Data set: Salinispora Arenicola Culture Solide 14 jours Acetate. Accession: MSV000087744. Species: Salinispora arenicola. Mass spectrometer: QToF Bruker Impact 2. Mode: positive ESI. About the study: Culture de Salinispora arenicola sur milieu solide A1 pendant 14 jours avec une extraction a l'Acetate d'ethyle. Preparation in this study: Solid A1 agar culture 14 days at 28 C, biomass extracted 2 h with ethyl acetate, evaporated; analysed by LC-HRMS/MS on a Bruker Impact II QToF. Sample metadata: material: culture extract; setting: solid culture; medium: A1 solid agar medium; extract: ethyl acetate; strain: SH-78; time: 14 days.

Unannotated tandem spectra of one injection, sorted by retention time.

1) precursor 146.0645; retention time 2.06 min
59.0499:2
62.9322:2
65.0385:6
84.0812:2
89.0382:6
90.0463:10
91.0540:71
92.0575:8
97.0079:2
107.0497:3
108.9578:3
113.0281:2
115.9737:2
117.0292:2
117.0571:30
118.0648:100
119.0685:8
121.9642:2
123.9438:2
131.9761:3
144.0420:3
144.0845:2

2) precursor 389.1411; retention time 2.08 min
62.8989:8
118.0866:7
125.0673:17
139.0831:25
147.0575:7
149.0217:22
167.0356:7
171.1119:6
181.1307:7
196.0940:14
225.1205:8
229.0534:6
229.0697:8
253.1745:7
257.1095:6
267.1306:68
268.1310:7
299.1029:12
316.1058:35
359.1308:7
370.1363:6
389.1369:100

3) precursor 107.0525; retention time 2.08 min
51.0231:20
53.0371:36
53.9393:7
54.0337:11
55.0173:17
55.9320:17
57.0504:7
77.0367:21
78.0451:8
79.0200:22
81.0694:7
86.0063:12
87.0042:13
89.9538:7
95.0499:29
96.0115:30
96.9588:8
97.8903:13
98.9693:13
105.0427:24
105.0687:14
107.0494:100

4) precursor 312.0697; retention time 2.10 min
90.9483:6
101.9629:6
136.0609:14
173.0035:9
178.0720:100
179.0742:11
186.9807:5
202.9773:9
204.9898:6
241.0268:12
243.0203:5
243.0422:11
244.9821:5
245.0576:16
259.0376:11
261.0517:9
283.1766:7
289.0483:63
290.0495:13
307.0516:5
308.0594:7
310.3123:6

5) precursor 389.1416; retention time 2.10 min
111.0796:14
121.1049:13
125.0689:30
139.0851:60
149.0252:30
151.1146:15
173.1354:18
181.1050:11
196.0992:37
197.0690:12
219.1118:17
237.0525:11
239.0372:12
253.1181:23
254.1260:13
267.1323:100
268.1276:13
268.1497:20
307.0130:12
316.1079:35
318.1145:17
359.1231:18

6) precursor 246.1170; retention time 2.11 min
91.0538:2
93.0704:2
98.0588:2
114.0923:2
118.0641:6
120.0439:2
120.0814:7
121.0848:2
123.1172:2
131.0800:3
133.0767:2
141.0971:3
146.0604:14
154.0745:5
158.0590:2
174.0544:100
175.0612:13
176.0610:2
177.0489:3
194.9858:2
211.0932:2
228.1229:2

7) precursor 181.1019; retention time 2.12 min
54.0333:5
90.9475:12
91.0540:8
97.9694:7
103.0543:13
105.0447:6
108.9583:16
109.0762:19
121.0661:37
121.0755:55
122.0677:6
122.0836:30
126.9696:8
131.9743:19
133.0761:100
134.0790:11
135.0915:21
138.0913:6
145.0778:8
150.0785:6
159.9700:10
163.0885:11

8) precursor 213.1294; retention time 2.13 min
55.0536:5
70.0654:33
84.0436:18
86.0956:32
87.1011:5
98.0600:9
100.0390:88
101.0420:8
107.0485:5
108.0818:6
112.0391:20
114.0919:15
137.0708:6
138.1268:7
153.1009:6
154.0863:85
155.0846:11
171.1135:100
172.1148:10
183.1486:6
211.0857:5
211.1444:39

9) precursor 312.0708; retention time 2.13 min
108.9571:13
121.1179:14
125.1051:13
136.0623:32
146.9873:12
155.9740:14
172.9993:12
174.9790:13
178.0727:94
179.0526:13
220.9896:12
241.0250:19
243.0435:20
245.0598:44
259.0398:14
261.0541:20
279.0547:12
289.0470:100
289.0724:14
290.0486:24
307.0587:18
307.0736:15

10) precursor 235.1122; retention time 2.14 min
95.0511:12
103.0580:13
105.0345:38
114.0814:11
115.0539:15
121.0662:19
123.0898:11
130.0661:59
130.8320:19
134.0535:12
134.0666:11
146.0616:35
152.9906:11
153.0409:11
157.1061:11
158.0596:100
159.0649:23
161.0731:11
162.0543:14
176.0891:20
176.9939:17
191.0640:13

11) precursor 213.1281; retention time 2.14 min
69.0705:3
70.0648:15
72.0443:6
84.0441:14
85.0392:4
86.0969:9
98.0589:10
100.0392:77
107.0517:3
110.0590:4
112.0389:11
114.0911:11
130.0500:6
138.1273:8
141.0668:4
154.0859:100
155.0885:11
171.1134:82
172.1176:12
183.1502:5
211.0832:4
211.1434:27

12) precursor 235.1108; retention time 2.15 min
103.0527:13
105.0327:31
105.0392:19
111.0814:14
121.1076:14
130.0641:50
134.0607:21
141.0937:10
146.0588:41
147.0663:11
153.0408:15
157.9127:20
158.0611:100
163.0596:10
175.0899:13
190.0731:11
194.0898:11
203.9372:20
204.9454:13
218.1163:12
220.2015:10
233.1239:12
